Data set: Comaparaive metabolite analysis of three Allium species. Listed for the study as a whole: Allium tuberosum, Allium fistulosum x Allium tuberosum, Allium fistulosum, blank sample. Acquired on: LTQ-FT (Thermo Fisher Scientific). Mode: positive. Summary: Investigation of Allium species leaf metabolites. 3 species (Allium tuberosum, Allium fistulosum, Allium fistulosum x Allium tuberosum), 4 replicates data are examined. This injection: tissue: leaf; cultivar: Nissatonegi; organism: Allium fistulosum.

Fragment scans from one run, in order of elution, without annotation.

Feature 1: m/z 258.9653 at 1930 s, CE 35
174.054:46 184.940:44 197.006:42 214.970:47 217.203:75 218.009:552 223.222:57 230.852:107 241.263:191 250.123:999 251.205:57

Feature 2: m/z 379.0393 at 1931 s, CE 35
309.968:310 310.948:999

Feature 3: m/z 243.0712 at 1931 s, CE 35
77.074:93 88.103:82 109.018:80 135.178:92 173.203:152 197.229:140 202.080:300 202.850:107 204.758:116 215.118:219 215.993:118 225.010:999 234.214:143 235.096:123

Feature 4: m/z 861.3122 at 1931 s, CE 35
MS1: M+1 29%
528.604:177 554.190:242 638.360:214 659.372:232 700.880:264 711.858:273 726.553:343 745.658:224 805.095:260 828.269:428 829.448:999 830.138:630 838.266:187 843.000:366

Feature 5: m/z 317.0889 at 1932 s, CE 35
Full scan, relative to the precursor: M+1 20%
147.912:136 219.046:188 253.079:219 260.997:573 272.864:444 275.986:431 277.030:326 285.036:147 289.993:220 294.835:199 296.993:180 298.322:999 299.166:637 309.159:382

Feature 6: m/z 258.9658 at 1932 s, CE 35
175.046:90 197.116:44 212.758:46 218.019:460 230.971:146 241.198:196 250.075:999

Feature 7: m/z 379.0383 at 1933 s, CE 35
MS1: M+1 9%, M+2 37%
309.931:309 310.926:999

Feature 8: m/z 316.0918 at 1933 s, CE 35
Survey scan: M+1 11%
132.122:105 177.127:170 256.165:180 273.038:329 274.222:370 275.039:108 279.305:341 280.342:536 297.252:371 298.205:999 299.878:160 301.094:147 306.920:146 308.286:238

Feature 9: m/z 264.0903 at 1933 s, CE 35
246.093:55 249.008:999

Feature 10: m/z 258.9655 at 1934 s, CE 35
175.051:48 203.004:48 212.889:57 214.995:55 217.972:700 223.045:55 227.139:43 231.055:91 240.271:57 241.156:157 249.972:999 250.753:414

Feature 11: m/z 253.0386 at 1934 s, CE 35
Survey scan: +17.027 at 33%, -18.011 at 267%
151.101:430 155.124:95 160.958:89 167.146:80 169.208:86 207.261:120 208.112:220 211.144:183 212.090:240 217.214:204 225.098:93 235.094:999 236.979:579 243.867:195

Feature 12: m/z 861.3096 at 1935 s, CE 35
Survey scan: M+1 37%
569.443:139 592.080:107 632.890:181 742.449:201 786.472:216 810.908:88 815.107:310 825.854:367 829.644:999 830.381:347 837.885:487 842.923:486 844.314:438 845.255:810

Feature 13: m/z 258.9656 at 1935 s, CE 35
184.985:49 197.112:76 217.978:295 223.212:77 225.096:54 230.910:122 241.204:198 243.052:42 250.050:999 250.732:220

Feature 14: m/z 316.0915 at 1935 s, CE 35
211.059:109 212.139:155 255.250:103 261.082:482 272.274:105 273.095:436 274.127:160 274.875:338 279.312:171 280.325:284 288.177:251 298.288:999 300.065:118 308.078:233

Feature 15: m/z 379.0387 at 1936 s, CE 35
310.004:348 310.990:999

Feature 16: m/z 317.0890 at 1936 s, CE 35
219.267:94 229.065:106 256.837:145 261.137:525 267.078:94 271.198:226 272.995:457 273.893:171 276.047:227 280.301:664 281.120:179 298.295:999 299.283:615 301.181:150

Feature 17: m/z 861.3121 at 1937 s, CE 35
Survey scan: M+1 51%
544.407:139 609.030:85 730.315:82 740.757:190 786.452:169 788.096:120 801.116:428 814.137:77 816.019:93 829.542:999 838.955:146 843.131:512 845.378:91 846.291:194

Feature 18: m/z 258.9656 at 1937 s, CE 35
175.084:62 189.071:48 197.060:81 215.103:43 217.995:165 223.092:41 230.918:79 240.122:44 241.160:232 250.200:999 251.254:85

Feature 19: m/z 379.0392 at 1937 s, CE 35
309.952:340 310.923:999

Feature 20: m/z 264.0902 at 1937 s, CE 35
235.911:56 246.221:71 248.980:999

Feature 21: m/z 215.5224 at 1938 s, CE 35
112.094:98 153.173:115 169.990:64 170.970:121 173.064:66 173.839:100 175.085:458 179.950:57 181.100:109 186.075:416 188.085:127 198.034:208 199.075:149 207.252:999

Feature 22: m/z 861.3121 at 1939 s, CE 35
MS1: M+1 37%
500.811:157 572.784:205 673.153:250 726.443:349 730.354:680 768.424:361 777.542:755 806.289:141 814.929:140 818.464:441 829.516:999 837.269:489 841.652:602 843.420:414

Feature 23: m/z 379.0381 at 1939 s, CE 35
310.031:380 310.977:999

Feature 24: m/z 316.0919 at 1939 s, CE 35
184.156:118 211.237:235 258.162:172 261.068:357 270.196:165 273.164:470 274.260:175 279.269:333 288.277:335 294.335:144 297.289:999 298.262:506 299.892:111 307.189:365

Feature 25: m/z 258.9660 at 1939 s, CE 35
217.897:329 223.076:54 226.907:47 231.004:54 240.163:42 241.224:79 250.105:999 251.288:88

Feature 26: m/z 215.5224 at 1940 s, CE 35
111.946:84 169.876:65 172.059:42 174.853:365 180.173:99 186.026:335 187.168:107 197.062:206 198.009:238 199.250:91 206.092:215 207.214:999

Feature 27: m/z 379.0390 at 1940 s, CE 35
309.963:343 310.958:999

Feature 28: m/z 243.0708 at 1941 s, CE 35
77.105:80 125.145:70 168.985:96 200.004:104 202.026:446 207.175:91 211.139:97 214.198:77 221.896:192 222.784:154 225.227:999 226.069:68 235.192:397 236.082:81

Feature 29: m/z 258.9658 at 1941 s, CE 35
218.058:96 223.058:54 240.920:107 250.155:999

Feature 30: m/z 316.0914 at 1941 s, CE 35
133.176:121 211.196:94 241.304:81 246.004:62 260.302:87 261.048:195 270.181:204 274.160:102 275.043:115 278.967:243 280.169:67 287.921:175 297.256:999 298.303:190

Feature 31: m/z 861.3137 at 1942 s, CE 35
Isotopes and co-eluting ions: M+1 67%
530.404:113 531.311:128 595.656:144 638.104:116 641.693:131 705.130:163 750.260:147 751.081:97 795.487:98 816.631:148 825.195:158 829.423:999 843.358:227 851.396:194

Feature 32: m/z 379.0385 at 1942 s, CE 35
310.105:415 311.035:999

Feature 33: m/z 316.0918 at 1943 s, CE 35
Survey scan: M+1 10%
114.131:59 132.168:393 133.139:109 159.111:65 189.238:57 251.716:100 261.173:186 273.240:58 274.764:233 279.196:558 280.131:87 288.262:156 297.281:999 298.266:525

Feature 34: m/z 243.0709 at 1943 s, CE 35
77.036:102 97.099:127 144.912:124 169.181:48 173.113:67 176.869:57 199.235:50 202.102:160 203.003:138 212.209:147 215.040:66 223.149:160 225.144:999 235.162:597

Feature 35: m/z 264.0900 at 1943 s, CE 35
246.072:76 248.976:999

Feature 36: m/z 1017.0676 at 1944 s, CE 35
381.201:214 789.183:326 814.626:130 847.038:158 900.151:294 913.379:224 924.666:116 953.970:562 970.376:455 979.445:233 984.999:999 999.572:383 1000.238:322 1002.644:639

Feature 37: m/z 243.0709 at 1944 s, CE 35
109.070:137 129.050:83 183.042:86 187.158:73 197.075:147 202.109:348 202.910:74 207.222:201 213.186:95 215.054:109 222.155:326 225.076:788 227.826:73 235.284:999

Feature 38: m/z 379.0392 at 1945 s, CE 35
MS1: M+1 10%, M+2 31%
309.991:335 310.986:999

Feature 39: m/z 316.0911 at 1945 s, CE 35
113.994:55 132.108:353 133.124:73 241.100:129 249.228:53 260.916:97 273.204:86 275.093:82 279.288:312 287.988:97 296.177:91 297.304:999 298.323:291 308.102:63

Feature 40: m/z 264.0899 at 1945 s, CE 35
217.918:51 246.055:74 249.010:999

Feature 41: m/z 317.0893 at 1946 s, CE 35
133.110:224 146.937:374 195.242:198 221.213:160 261.070:384 262.044:380 271.208:415 272.870:377 275.794:280 276.986:198 279.059:162 298.356:942 299.153:999 309.191:292

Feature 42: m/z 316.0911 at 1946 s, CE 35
134.079:57 218.905:50 261.021:195 272.256:51 273.271:78 274.282:94 275.096:76 279.269:219 280.318:90 286.302:115 288.131:128 297.253:999 298.129:315 308.198:109

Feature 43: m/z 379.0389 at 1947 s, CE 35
309.990:321 310.997:999

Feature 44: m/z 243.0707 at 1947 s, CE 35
77.061:105 177.941:132 187.141:379 200.204:233 201.177:224 202.148:779 202.864:105 215.942:103 219.146:106 222.057:160 225.197:852 227.289:264 234.297:440 235.249:999

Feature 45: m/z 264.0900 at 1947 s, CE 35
246.210:58 249.072:999

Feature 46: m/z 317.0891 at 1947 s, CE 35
147.046:312 211.127:170 236.868:114 245.210:108 261.004:303 262.225:192 271.229:999 273.049:217 274.092:162 276.052:251 280.256:156 289.304:190 298.295:599 299.016:804

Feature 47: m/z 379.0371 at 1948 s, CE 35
310.121:417 311.022:999

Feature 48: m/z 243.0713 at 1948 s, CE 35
113.860:101 153.196:92 185.121:151 202.215:170 203.192:136 208.200:150 214.891:133 216.155:113 219.101:117 225.196:728 227.239:160 229.021:100 235.036:999 235.745:299

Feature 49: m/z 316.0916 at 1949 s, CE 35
113.908:136 132.071:150 250.991:212 261.077:867 268.723:116 270.064:211 273.070:276 274.941:254 284.288:225 288.274:131 293.266:225 294.985:154 297.278:999 298.154:859

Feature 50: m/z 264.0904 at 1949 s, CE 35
249.017:999

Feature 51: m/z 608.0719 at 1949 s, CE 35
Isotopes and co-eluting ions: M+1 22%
363.181:65 367.697:62 395.202:999 396.244:209 427.004:63 441.936:335 575.448:45 576.122:50 590.021:408 591.817:136

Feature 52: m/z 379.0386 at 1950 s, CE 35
309.980:351 310.950:999

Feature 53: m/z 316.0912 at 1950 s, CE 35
202.202:75 226.252:138 260.969:623 266.260:72 270.103:168 273.254:159 275.054:96 279.201:465 287.217:104 288.076:139 288.726:100 293.098:107 297.220:999 301.101:95

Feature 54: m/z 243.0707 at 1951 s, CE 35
131.172:127 159.108:76 173.104:54 183.115:70 199.791:58 201.086:187 202.065:567 202.931:177 209.044:69 211.085:59 214.996:64 223.211:77 225.134:999 234.926:717

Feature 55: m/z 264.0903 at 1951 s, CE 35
249.041:999

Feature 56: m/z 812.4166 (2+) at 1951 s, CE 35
667.008:137 680.016:137 680.729:456 681.529:148 723.544:154 736.766:423 737.396:999 738.107:285 789.011:312 794.525:117 802.726:124 1165.578:127 1166.544:176 1223.622:88

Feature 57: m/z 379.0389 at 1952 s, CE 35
310.008:330 310.979:999

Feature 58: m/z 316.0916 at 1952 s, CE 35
114.152:157 241.238:176 249.963:251 257.177:155 261.081:999 262.018:180 272.938:196 275.058:445 279.301:613 288.274:366 297.252:979 300.012:181 301.833:152 308.126:264

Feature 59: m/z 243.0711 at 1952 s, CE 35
77.051:127 183.086:78 197.985:77 201.112:148 202.100:329 203.110:324 206.894:188 208.090:71 214.055:109 215.039:165 221.260:79 225.162:830 227.178:94 235.297:999

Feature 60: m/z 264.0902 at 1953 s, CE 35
249.004:999

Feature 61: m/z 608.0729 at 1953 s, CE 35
363.145:63 367.867:45 395.228:999 396.246:203 427.023:77 441.928:250 589.966:325 592.142:86

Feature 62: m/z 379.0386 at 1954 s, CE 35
310.006:299 310.997:999

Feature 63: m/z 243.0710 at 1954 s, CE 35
145.014:103 197.190:105 201.197:153 202.013:389 203.210:92 212.018:88 213.090:80 215.096:239 225.074:827 226.279:162 226.985:132 230.967:169 235.207:999 236.285:160

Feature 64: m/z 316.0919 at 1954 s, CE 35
132.084:94 211.230:123 230.249:55 261.092:102 272.733:63 279.305:160 280.336:60 288.186:66 297.253:999 298.309:498 300.796:48 306.786:54

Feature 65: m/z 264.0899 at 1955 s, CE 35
217.870:54 222.901:48 248.987:999

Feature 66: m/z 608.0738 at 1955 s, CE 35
350.106:40 363.214:82 367.823:60 395.231:999 396.290:209 426.962:80 441.968:301 560.984:50 576.142:42 589.980:413 591.416:43 592.054:108

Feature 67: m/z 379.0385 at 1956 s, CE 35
309.953:330 310.966:999

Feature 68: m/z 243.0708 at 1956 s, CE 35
173.107:84 201.124:239 201.941:577 202.921:121 207.203:80 211.120:112 213.115:88 215.065:112 221.012:111 222.006:297 225.076:999 230.902:71 233.893:111 234.974:566

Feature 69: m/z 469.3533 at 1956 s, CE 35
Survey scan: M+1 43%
247.141:97 338.806:327 355.062:196 377.025:100 379.987:82 423.335:140 424.873:468 426.066:259 427.726:162 451.047:270 452.080:96 452.988:887 453.927:999 454.690:145

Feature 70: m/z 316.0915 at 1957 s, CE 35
132.130:104 259.077:45 260.985:221 267.265:56 270.180:60 273.074:117 274.986:70 279.250:255 295.983:42 297.186:999 298.314:339 307.897:40

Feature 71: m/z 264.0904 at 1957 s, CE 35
217.947:67 235.926:44 246.108:100 248.989:999

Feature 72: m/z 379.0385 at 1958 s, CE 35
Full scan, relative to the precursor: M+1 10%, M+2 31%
309.973:339 310.960:999

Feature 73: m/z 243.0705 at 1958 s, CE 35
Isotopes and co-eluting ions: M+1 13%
99.118:119 128.996:173 145.178:93 173.117:91 185.062:96 197.025:177 202.074:284 203.188:153 205.129:132 225.221:894 227.779:110 230.767:117 233.939:96 235.219:999

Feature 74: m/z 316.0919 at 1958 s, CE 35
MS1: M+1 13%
131.939:147 132.920:52 210.057:106 211.246:184 248.315:51 253.031:41 261.070:128 273.043:55 274.901:66 279.265:306 280.176:41 297.257:999 298.328:328 300.830:42

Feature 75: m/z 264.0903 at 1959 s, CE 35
236.038:56 246.224:48 248.969:999

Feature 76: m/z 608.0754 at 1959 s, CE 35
363.292:67 367.732:43 395.237:999 396.224:254 427.042:42 441.972:234 561.002:42 576.091:44 589.966:266 592.150:73

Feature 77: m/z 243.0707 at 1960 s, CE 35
77.075:54 123.093:69 169.028:72 183.107:59 189.184:61 201.903:224 203.055:54 215.157:110 222.009:478 225.105:510 226.233:137 226.918:93 228.205:71 235.163:999

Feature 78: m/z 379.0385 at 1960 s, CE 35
310.004:330 310.998:999

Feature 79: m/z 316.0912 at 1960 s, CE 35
132.121:317 133.146:104 211.248:92 241.266:116 249.284:53 261.227:70 279.330:266 297.265:999 298.217:165

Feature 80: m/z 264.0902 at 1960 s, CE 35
235.957:40 248.976:999

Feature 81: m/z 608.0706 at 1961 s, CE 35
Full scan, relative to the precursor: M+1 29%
363.169:97 395.218:999 396.247:229 426.841:45 442.034:225 576.139:49 589.948:266 591.949:66

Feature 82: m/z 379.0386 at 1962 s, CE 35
310.138:435 311.005:999

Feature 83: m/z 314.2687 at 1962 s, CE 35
132.088:385 248.228:42 278.215:231 296.256:999

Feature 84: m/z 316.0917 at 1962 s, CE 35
132.123:343 133.122:128 241.269:113 249.282:48 261.216:63 279.219:276 297.298:999 298.287:124

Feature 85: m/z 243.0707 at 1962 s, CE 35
198.023:74 198.946:131 202.026:372 203.132:82 211.982:199 219.179:75 220.115:132 221.134:85 222.197:999 225.071:900 227.232:67 230.755:229 235.105:321 235.733:389

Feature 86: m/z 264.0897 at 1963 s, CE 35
246.274:49 248.980:999

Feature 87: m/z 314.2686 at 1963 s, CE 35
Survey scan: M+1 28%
132.135:408 240.242:150 248.276:65 260.315:52 278.304:262 296.274:999

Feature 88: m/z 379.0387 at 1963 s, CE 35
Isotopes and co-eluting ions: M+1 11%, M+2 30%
310.005:326 310.974:999

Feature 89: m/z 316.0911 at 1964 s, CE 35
132.124:331 133.062:130 211.226:85 267.130:44 279.318:238 297.276:999 298.348:146

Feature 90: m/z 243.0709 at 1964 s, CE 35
77.108:89 187.214:75 197.146:78 200.926:91 202.037:300 203.114:114 204.895:80 215.180:99 220.910:89 222.198:602 225.225:999 229.144:150 230.850:176 235.025:267

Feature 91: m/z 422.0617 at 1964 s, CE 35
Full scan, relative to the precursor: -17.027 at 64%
354.096:255 375.008:337 376.100:240 378.695:445 381.274:731 383.034:185 390.237:181 393.451:228 399.074:210 403.259:999 404.382:580 406.314:526 407.071:347 412.739:148
